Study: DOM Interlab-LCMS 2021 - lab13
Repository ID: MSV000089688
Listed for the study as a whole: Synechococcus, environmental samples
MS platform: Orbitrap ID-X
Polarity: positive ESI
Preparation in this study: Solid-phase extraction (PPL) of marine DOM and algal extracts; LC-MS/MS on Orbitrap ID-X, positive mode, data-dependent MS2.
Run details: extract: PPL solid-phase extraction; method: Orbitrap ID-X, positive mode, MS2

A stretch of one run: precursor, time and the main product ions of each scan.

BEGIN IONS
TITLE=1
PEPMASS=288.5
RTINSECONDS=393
88.1 97
101.2 153
109.2 43
111.2 76
146.2 40
151.2 40
173.5 41
188.2 26
193.3 50
221.3 43
239.3 154
253.4 50
271.4 48
288.4 35
288.4 35
288.5 999
288.5 143
END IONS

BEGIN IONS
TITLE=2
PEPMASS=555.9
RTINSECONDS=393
156.3 167
173.5 610
397.5 126
411.6 155
425.6 119
429.6 123
443.6 173
457.6 124
461.6 183
475.6 234
485.7 166
489.7 153
493.7 161
502.7 97
503.7 369
507.7 192
520.7 164
521.7 498
537.9 169
538.7 109
539.7 261
555.8 205
555.9 999
END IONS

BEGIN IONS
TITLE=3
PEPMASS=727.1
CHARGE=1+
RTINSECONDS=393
89.2 50
95.1 253
118.1 73
145.2 229
146.8 55
146.9 93
147.2 999
165.2 74
169.8 55
173.5 96
189.3 86
191.3 322
235.3 171
235.7 47
290.2 52
294.9 66
410.6 48
478.5 58
486.9 50
583.3 56
641.1 49
674.1 67
727.0 93
727.2 158
END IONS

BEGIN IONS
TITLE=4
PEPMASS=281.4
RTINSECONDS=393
60.1 150
109.2 20
143.2 176
147.2 20
161.3 22
173.5 45
175.2 25
189.2 12
189.3 23
193.3 20
203.3 20
203.3 30
221.3 22
221.3 22
222.2 999
223.2 79
235.4 21
263.4 28
281.3 179
281.4 39
END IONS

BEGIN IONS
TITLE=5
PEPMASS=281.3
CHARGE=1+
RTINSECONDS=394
60.1 170
143.2 155
161.2 25
161.3 26
175.2 25
179.3 29
203.3 23
203.3 32
207.3 21
221.3 32
221.3 27
221.3 21
222.2 999
223.2 24
235.4 21
249.3 26
263.4 36
266.3 20
281.3 196
281.4 38
END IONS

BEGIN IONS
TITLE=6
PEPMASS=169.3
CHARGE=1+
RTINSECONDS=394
55.1 148
57.1 70
67.1 124
79.1 84
81.1 15
81.2 380
83.1 77
91.1 64
93.2 57
95.1 139
95.2 475
99.2 53
109.2 237
123.2 394
137.2 74
141.2 999
151.2 54
169.3 171
END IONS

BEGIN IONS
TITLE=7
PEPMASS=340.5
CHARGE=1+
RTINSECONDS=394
74.1 103
80.1 167
95.2 279
119.2 119
133.2 134
161.3 149
166.3 110
175.3 301
202.3 183
203.3 272
207.3 173
234.4 164
262.4 177
280.4 97
294.5 689
308.5 110
340.5 999
END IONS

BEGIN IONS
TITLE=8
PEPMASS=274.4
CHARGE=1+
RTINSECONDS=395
101.2 359
111.2 300
111.2 381
113.2 986
147.3 163
151.3 225
169.3 234
175.3 339
193.3 919
203.3 218
211.3 424
221.3 567
239.4 999
257.4 493
274.5 228
274.5 373
END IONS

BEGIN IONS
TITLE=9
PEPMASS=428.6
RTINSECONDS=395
287.4 266
315.4 339
333.4 298
333.5 384
347.5 434
361.5 381
365.5 318
365.5 364
375.5 482
379.5 288
379.5 370
393.5 555
393.5 999
411.5 450
411.6 593
428.6 300
428.7 143
428.7 134
END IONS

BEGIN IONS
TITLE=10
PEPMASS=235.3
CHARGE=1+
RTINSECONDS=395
101.2 14
175.2 10
203.2 3
206.3 170
207.3 219
235.3 8
235.3 6
235.3 999
END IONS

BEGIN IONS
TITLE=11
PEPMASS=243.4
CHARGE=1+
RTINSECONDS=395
55.1 92
79.1 95
81.1 16
85.1 22
91.1 79
95.1 116
105.2 101
111.2 110
115.2 30
119.2 115
123.2 39
123.2 230
137.2 138
147.2 451
151.2 13
151.2 685
165.3 999
169.3 587
175.2 148
183.3 287
193.3 724
211.3 830
END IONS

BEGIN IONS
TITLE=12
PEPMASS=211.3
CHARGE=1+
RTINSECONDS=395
55.1 176
69.1 10
83.1 137
85.1 22
91.1 102
95.1 166
105.2 142
109.2 109
111.2 234
119.2 169
123.2 21
123.2 179
137.2 121
143.2 10
147.2 388
151.2 450
165.3 999
169.3 195
183.3 120
193.3 562
211.3 211
END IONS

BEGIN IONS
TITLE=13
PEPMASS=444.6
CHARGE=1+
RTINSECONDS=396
117.2 256
244.4 415
303.4 198
331.4 314
349.5 421
359.5 221
363.5 331
377.5 389
381.5 366
391.5 455
391.6 206
395.5 348
409.5 213
409.6 999
409.6 271
427.6 552
444.7 138
444.7 129
END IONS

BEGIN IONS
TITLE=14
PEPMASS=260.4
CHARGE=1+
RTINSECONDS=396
55.1 12
111.2 71
115.2 15
119.2 46
123.2 35
137.2 43
147.2 214
151.2 161
165.3 562
169.3 157
175.2 70
183.3 204
193.3 436
211.3 999
229.3 49
243.4 30
260.4 40
260.5 67
END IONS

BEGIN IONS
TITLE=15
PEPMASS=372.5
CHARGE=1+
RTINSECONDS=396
249.4 230
259.4 245
263.4 194
277.4 369
291.4 300
295.4 209
305.4 308
309.4 395
319.4 230
319.5 206
323.4 309
337.5 716
337.5 267
355.5 570
372.6 999
372.6 487
END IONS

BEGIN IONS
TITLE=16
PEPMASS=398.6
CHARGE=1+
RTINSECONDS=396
257.4 251
275.4 291
285.4 252
303.4 412
317.5 426
321.5 305
331.4 315
335.5 525
345.5 375
349.5 276
363.5 999
363.5 253
381.5 871
398.5 330
398.6 392
398.6 264
398.7 287
END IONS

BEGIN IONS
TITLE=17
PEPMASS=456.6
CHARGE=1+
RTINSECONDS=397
223.2 95
315.4 248
343.5 319
361.5 408
371.5 190
375.5 374
379.5 243
389.5 391
393.5 377
403.5 496
403.6 283
407.5 101
407.5 412
421.6 999
421.6 430
439.6 653
439.6 203
456.6 317
456.7 144
END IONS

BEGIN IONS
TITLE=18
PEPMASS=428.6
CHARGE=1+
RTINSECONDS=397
285.4 109
289.4 246
303.4 219
317.4 315
335.4 467
349.5 369
353.5 242
363.5 458
363.5 268
367.5 487
377.5 332
377.5 305
381.5 468
395.5 999
395.6 562
413.6 507
413.6 258
END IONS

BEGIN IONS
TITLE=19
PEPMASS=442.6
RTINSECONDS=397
329.5 223
347.5 364
361.5 370
361.5 236
365.5 254
375.5 306
375.5 233
379.5 460
389.5 299
389.5 453
393.5 417
407.5 999
407.6 727
425.6 665
425.6 411
442.6 376
442.7 132
442.7 141
END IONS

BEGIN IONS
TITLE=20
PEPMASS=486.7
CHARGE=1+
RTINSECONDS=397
345.5 235
373.5 422
387.5 223
391.5 411
401.5 240
405.6 396
419.5 133
419.5 464
423.6 328
433.6 581
433.6 378
437.6 315
451.6 999
451.6 592
452.6 365
469.6 502
469.7 205
470.6 234
486.7 322
486.7 127
486.7 179
END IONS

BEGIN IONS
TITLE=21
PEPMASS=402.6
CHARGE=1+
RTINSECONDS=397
247.3 338
261.4 301
289.4 424
293.4 294
307.4 659
317.4 317
321.5 482
325.5 335
335.4 551
339.5 538
349.5 420
353.5 542
367.5 999
367.5 291
385.4 322
385.5 490
402.6 789
402.7 789
END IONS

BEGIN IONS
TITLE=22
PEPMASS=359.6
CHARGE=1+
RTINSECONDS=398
93.2 70
97.1 55
107.2 146
122.2 132
133.2 173
135.2 170
146.2 104
149.2 154
161.3 195
164.3 171
176.3 123
178.3 84
196.3 110
205.3 515
227.2 46
301.3 35
325.4 125
343.5 70
359.6 999
END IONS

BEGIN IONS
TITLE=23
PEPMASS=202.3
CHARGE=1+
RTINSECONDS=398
55.1 25
57.1 439
79.1 105
81.2 31
93.2 183
95.1 62
105.2 117
107.2 344
111.2 48
121.2 214
131.2 58
149.2 742
167.3 999
170.3 41
173.5 34
185.3 496
202.3 49
END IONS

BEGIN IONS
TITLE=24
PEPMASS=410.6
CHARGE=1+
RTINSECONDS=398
303.4 337
317.4 417
317.5 407
331.5 448
335.4 333
345.5 329
349.5 401
349.5 311
359.5 300
359.5 553
363.5 408
377.5 734
377.5 999
394.5 334
395.5 808
395.6 772
END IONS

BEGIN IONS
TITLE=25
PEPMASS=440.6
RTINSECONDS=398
327.4 222
345.5 317
359.5 319
363.5 227
373.5 102
373.5 282
377.5 362
387.5 378
391.5 328
405.5 250
405.6 999
405.6 210
406.6 186
423.5 347
423.6 875
440.6 289
440.6 451
440.7 247
END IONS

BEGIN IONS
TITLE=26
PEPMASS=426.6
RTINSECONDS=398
303.4 286
317.5 259
331.4 526
345.5 432
349.5 357
359.5 331
363.5 540
373.5 384
373.5 350
377.5 431
391.5 999
391.6 541
394.5 293
409.6 960
409.6 354
426.6 664
426.7 145
END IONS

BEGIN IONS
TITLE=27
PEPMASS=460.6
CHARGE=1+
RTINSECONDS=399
319.4 250
347.5 398
347.5 239
365.5 465
375.5 225
379.5 390
393.5 500
393.5 233
397.5 334
407.5 448
407.6 415
411.5 362
425.6 832
425.6 529
426.6 213
443.6 338
460.7 188
460.7 308
460.7 999
END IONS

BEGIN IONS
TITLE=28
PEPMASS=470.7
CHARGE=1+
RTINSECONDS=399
359.5 369
359.5 327
377.5 395
391.5 439
391.6 314
405.5 497
405.6 361
409.6 379
419.5 459
419.6 586
423.5 498
437.6 999
437.6 988
438.6 305
455.6 571
455.6 479
END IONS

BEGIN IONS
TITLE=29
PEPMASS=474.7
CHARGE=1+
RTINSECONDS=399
315.4 309
343.5 293
361.5 483
375.5 270
379.5 447
389.5 382
393.5 456
407.5 167
407.5 571
411.6 273
421.6 613
421.6 296
425.6 342
439.6 999
439.6 411
440.6 269
457.6 363
457.7 159
474.7 257
474.7 468
474.8 330
END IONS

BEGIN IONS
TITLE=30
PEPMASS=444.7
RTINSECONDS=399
117.2 999
145.2 57
161.2 108
202.3 487
331.4 128
349.5 106
363.5 116
367.5 71
377.5 149
381.5 92
391.5 148
391.6 93
395.5 134
409.6 295
409.6 97
410.6 95
427.6 133
444.7 101
444.7 168
END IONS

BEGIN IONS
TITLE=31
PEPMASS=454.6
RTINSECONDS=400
345.5 255
359.5 396
359.5 284
373.5 326
373.5 403
387.5 277
391.5 388
391.6 263
401.6 581
405.5 310
419.5 828
419.6 999
436.6 273
436.7 215
437.6 743
437.6 702
454.6 464
454.7 389
454.7 703
END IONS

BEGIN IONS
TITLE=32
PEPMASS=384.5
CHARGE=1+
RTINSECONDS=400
231.3 140
231.3 318
245.4 278
273.4 271
291.4 430
305.4 440
309.4 239
309.4 271
319.4 138
319.4 372
323.5 386
333.5 460
337.4 245
337.5 379
351.5 389
351.5 999
369.5 287
369.5 698
END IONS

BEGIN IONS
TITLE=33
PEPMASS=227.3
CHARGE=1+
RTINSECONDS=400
55.1 10
79.1 21
93.2 25
95.1 24
99.1 23
107.2 920
121.2 27
121.2 28
123.2 31
135.2 20
139.2 42
149.2 34
153.2 346
163.3 30
167.2 999
167.3 26
191.3 40
209.3 32
END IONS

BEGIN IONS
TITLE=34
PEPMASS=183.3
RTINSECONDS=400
55.1 94
57.0 22
67.1 202
69.1 30
73.0 17
78.9 13
79.1 64
81.2 320
90.1 10
91.1 99
93.2 80
95.2 816
101.1 14
105.2 610
107.2 86
109.2 364
114.1 150
119.1 31
123.2 27
123.2 999
123.2 80
132.1 25
141.2 71
142.1 16
142.3 81
151.2 356
165.3 133
183.3 317
END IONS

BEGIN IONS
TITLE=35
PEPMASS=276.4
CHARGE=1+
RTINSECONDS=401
69.1 220
107.2 166
111.2 51
111.2 110
116.2 144
125.2 93
153.2 91
153.2 98
167.2 999
171.3 249
172.3 125
208.3 170
227.3 252
241.3 299
244.3 11
276.4 191
276.5 108
END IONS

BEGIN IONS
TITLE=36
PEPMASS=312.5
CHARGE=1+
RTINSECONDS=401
193.3 208
217.3 245
235.3 309
249.4 312
252.4 273
263.4 285
277.4 333
277.4 286
280.4 480
294.4 204
295.4 454
295.4 296
312.5 480
312.5 999
312.5 230
312.5 410
END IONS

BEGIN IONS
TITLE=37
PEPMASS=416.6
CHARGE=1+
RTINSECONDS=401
173.5 534
201.3 340
231.3 368
277.4 552
305.4 496
309.4 390
323.4 812
333.4 401
337.5 522
351.5 732
355.5 470
365.5 602
365.5 406
369.5 638
383.5 999
383.5 523
END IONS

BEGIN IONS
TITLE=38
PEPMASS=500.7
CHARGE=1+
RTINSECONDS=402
173.5 354
387.5 381
405.6 382
415.6 293
419.5 296
419.6 391
433.5 285
433.6 404
437.6 295
447.6 641
447.6 281
451.6 339
465.6 516
465.6 999
465.7 396
466.6 386
483.6 264
483.7 537
484.7 177
500.7 139
END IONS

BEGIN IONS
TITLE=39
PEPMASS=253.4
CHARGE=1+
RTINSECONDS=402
69.1 23
95.1 170
105.2 76
133.2 64
137.2 50
147.2 96
151.2 64
175.2 116
175.3 75
177.3 97
189.3 71
193.3 256
207.3 83
211.3 999
217.3 88
221.3 108
235.4 84
253.4 442
END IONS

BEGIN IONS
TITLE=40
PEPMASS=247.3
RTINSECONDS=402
109.2 380
110.2 445
136.2 267
159.2 227
169.3 257
170.3 542
173.3 233
173.5 311
173.5 654
176.3 538
187.3 234
187.3 296
194.3 534
247.4 999
247.4 407
247.4 430
END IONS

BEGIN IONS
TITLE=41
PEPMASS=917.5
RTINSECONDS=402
96.6 51
101.5 44
108.5 46
118.2 61
121.5 59
129.7 61
133.2 273
173.5 188
173.5 999
192.4 71
290.9 82
304.1 82
306.0 76
316.1 79
335.3 86
493.6 105
493.7 109
526.6 93
901.4 105
END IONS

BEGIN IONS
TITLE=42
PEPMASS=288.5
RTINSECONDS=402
95.1 167
99.1 80
170.3 92
193.3 122
207.3 76
211.3 94
217.3 117
229.4 331
235.4 288
239.3 99
253.4 81
253.4 78
288.4 79
288.5 999
288.5 130
288.5 200
END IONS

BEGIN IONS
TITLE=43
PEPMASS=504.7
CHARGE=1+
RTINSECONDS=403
173.5 369
235.3 251
331.4 331
349.5 292
391.5 514
405.6 314
409.6 448
419.5 530
423.6 430
433.6 277
437.6 726
438.6 254
451.6 604
455.6 384
469.6 886
469.7 324
473.6 297
487.7 223
504.7 278
504.7 455
504.8 999
504.8 235
END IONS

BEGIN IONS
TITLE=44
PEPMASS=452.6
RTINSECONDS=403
127.2 239
173.5 262
219.2 335
243.3 130
339.5 266
357.5 372
371.5 392
375.5 268
385.5 269
387.4 206
389.5 351
399.5 411
403.5 322
417.6 947
417.6 418
435.4 198
435.6 271
435.6 999
436.6 306
452.6 279
452.6 938
452.7 708
452.7 520
END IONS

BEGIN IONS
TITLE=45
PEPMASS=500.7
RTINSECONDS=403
373.5 125
387.5 467
401.6 340
405.6 354
415.6 335
419.6 451
433.5 333
433.6 572
437.6 323
437.6 298
447.6 684
447.6 282
451.6 350
465.6 552
465.6 999
465.7 383
466.6 356
483.6 425
483.7 460
484.7 147
500.7 285
500.8 377
END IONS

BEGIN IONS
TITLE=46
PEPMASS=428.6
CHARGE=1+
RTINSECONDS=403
83.1 158
127.2 420
161.2 85
199.2 999
217.3 561
235.3 123
263.3 145
285.2 70
287.4 177
315.4 202
333.5 273
345.3 605
347.5 219
361.5 281
363.3 293
365.5 146
365.5 222
375.5 289
379.5 145
379.5 202
393.5 218
393.5 643
411.4 176
411.5 228
411.6 369
428.6 187
428.7 70
428.7 76
END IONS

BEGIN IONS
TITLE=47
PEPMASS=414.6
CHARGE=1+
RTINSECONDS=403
273.4 315
287.4 222
291.4 241
301.4 279
319.4 471
333.5 355
337.5 369
347.5 430
351.5 486
361.5 376
361.5 309
365.4 114
365.5 525
379.5 999
379.6 400
397.5 821
414.6 455
414.7 151
414.7 430
END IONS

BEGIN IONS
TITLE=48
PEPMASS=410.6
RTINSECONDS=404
287.4 253
297.4 230
315.4 370
329.5 342
333.5 332
343.5 215
347.5 413
357.5 278
361.5 255
375.5 814
375.6 211
378.5 227
392.6 201
393.5 999
410.6 331
410.6 678
410.7 223
END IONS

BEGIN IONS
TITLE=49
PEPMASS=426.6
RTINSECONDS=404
83.1 139
127.2 344
161.2 75
199.2 999
205.2 84
217.3 519
235.3 87
263.3 140
283.2 76
313.4 127
331.4 167
343.3 612
345.5 196
349.5 187
359.5 159
361.3 340
363.5 183
373.5 160
373.5 144
377.5 171
391.5 507
391.6 213
394.5 122
409.4 195
409.6 456
409.6 135
426.6 328
426.7 126
END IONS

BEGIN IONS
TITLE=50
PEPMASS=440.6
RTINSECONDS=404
299.4 271
345.5 339
359.5 375
363.5 266
373.5 112
373.5 369
377.5 394
387.5 459
387.6 258
391.5 320
405.5 275
405.6 999
405.6 266
423.5 284
423.6 792
440.6 305
440.6 532
440.7 244
END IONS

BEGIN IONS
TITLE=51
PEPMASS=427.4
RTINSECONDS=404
83.1 139
111.2 71
127.2 436
129.2 77
161.2 68
199.2 999
200.2 82
205.2 65
217.3 592
229.3 85
241.2 69
263.3 192
289.4 73
343.3 615
349.5 80
361.3 273
363.5 75
377.5 91
392.5 100
392.6 99
409.4 170
409.6 73
410.6 133
410.6 66
427.4 149
427.6 93
427.6 104
427.7 77
END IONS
